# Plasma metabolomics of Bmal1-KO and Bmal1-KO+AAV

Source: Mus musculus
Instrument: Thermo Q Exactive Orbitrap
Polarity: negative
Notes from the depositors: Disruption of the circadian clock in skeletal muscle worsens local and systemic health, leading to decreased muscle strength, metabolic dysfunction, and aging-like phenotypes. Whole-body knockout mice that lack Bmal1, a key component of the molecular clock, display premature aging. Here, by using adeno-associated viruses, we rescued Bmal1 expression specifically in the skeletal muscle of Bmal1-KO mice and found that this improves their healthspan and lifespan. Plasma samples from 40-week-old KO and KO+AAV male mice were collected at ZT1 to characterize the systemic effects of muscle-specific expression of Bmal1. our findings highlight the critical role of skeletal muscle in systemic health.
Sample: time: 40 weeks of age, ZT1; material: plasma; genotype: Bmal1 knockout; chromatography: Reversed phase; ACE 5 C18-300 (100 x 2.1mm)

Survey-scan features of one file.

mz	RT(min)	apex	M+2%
319.139	8.09	2.4e5	-
230.996	8.09	2.1e5	4
259.072	8.10	1.1e5	-
139.040	8.11	9.4e4	-
190.051	8.12	1.1e5	-
539.249	8.13	2.5e5	-
77.039	8.13	7.9e4	-
238.006	8.13	1.4e5	-
447.078	8.13	1.4e5	-
319.151	8.13	1.1e5	-
357.109	8.14	5.9e5	3
263.028	8.14	3.8e5	-
308.008	8.14	2.2e5	-
201.113	8.14	1.9e5	-
292.031	8.14	1.0e5	7
275.023	8.14	7.3e5	4
314.025	8.14	6.0e5	2
236.009	8.14	4.4e5	-
178.296	8.14	8.3e4	-
290.064	8.15	3.6e5	-
158.119	8.15	1.6e5	-
263.103	8.15	1.0e5	-
382.013	8.15	8.8e4	-
261.087	8.15	6.5e5	-
404.192	8.15	1.1e5	-
387.165	8.15	8.7e4	-
455.068	8.16	9.2e4	-
425.218	8.16	9.8e4	-
423.066	8.16	8.7e4	-
157.050	8.17	7.8e4	-
162.023	8.18	1.8e5	-
92.983	8.18	3.3e5	-
358.001	8.18	1.4e5	10
170.082	8.19	2.8e5	-
421.136	8.19	2.7e5	5
375.130	8.19	1.4e5	-
255.088	8.19	9.7e4	-
239.997	8.20	3.2e5	4
267.046	8.20	1.4e5	-
85.065	8.20	9.4e4	-
216.049	8.20	8.6e4	-
285.132	8.20	8.4e4	-
243.085	8.20	9.5e4	-
189.030	8.20	8.8e4	-
431.192	8.20	1.5e5	-
227.129	8.20	1.1e5	-
146.961	8.21	8.3e4	-
230.996	8.21	1.9e5	-
300.018	8.21	1.4e5	-
261.088	8.22	4.3e5	-
266.994	8.23	5.1e5	4
273.091	8.23	3.4e5	4
334.982	8.23	8.8e4	-
267.125	8.23	8.4e4	-
267.087	8.24	1.3e5	-
376.064	8.24	1.1e5	-
130.087	8.24	9.0e4	-
240.085	8.25	2.0e5	-
310.984	8.25	1.2e5	-
324.015	8.25	1.4e5	-
241.119	8.25	1.1e5	-
296.979	8.25	2.4e5	-
151.040	8.25	1.3e5	-
348.980	8.25	8.2e4	-
261.123	8.26	8.7e4	-
170.833	8.26	1.9e5	-
211.676	8.26	1.6e5	-
172.830	8.26	1.3e5	-
96.960	8.26	1.2e5	-
215.009	8.26	3.1e5	-
158.847	8.26	1.5e5	-
206.102	8.26	1.4e5	-
477.988	8.26	1.0e5	-
404.191	8.26	9.5e4	-
166.832	8.26	9.3e4	-
171.020	8.26	8.8e4	-
195.811	8.27	6.9e5	-
199.805	8.27	4.0e5	-
341.960	8.27	3.1e5	-
211.685	8.27	1.9e5	-
256.955	8.27	8.5e4	-
187.860	8.27	8.2e4	-
201.802	8.27	8.0e4	-
255.821	8.27	2.7e5	-
257.818	8.27	2.6e5	-
514.980	8.27	2.2e5	-
203.083	8.27	1.5e5	-
261.007	8.27	7.7e4	-
728.136	8.27	2.8e5	24
462.968	8.27	1.6e5	-
457.165	8.27	1.5e5	-
259.815	8.27	9.8e4	-
295.963	8.27	8.1e4	-
132.045	8.28	6.9e5	-
80.964	8.28	2.5e5	-
705.059	8.28	2.2e5	26
670.173	8.28	1.5e5	-
77.038	8.28	1.0e5	-
90.027	8.28	9.8e4	-
144.103	8.28	8.9e4	-
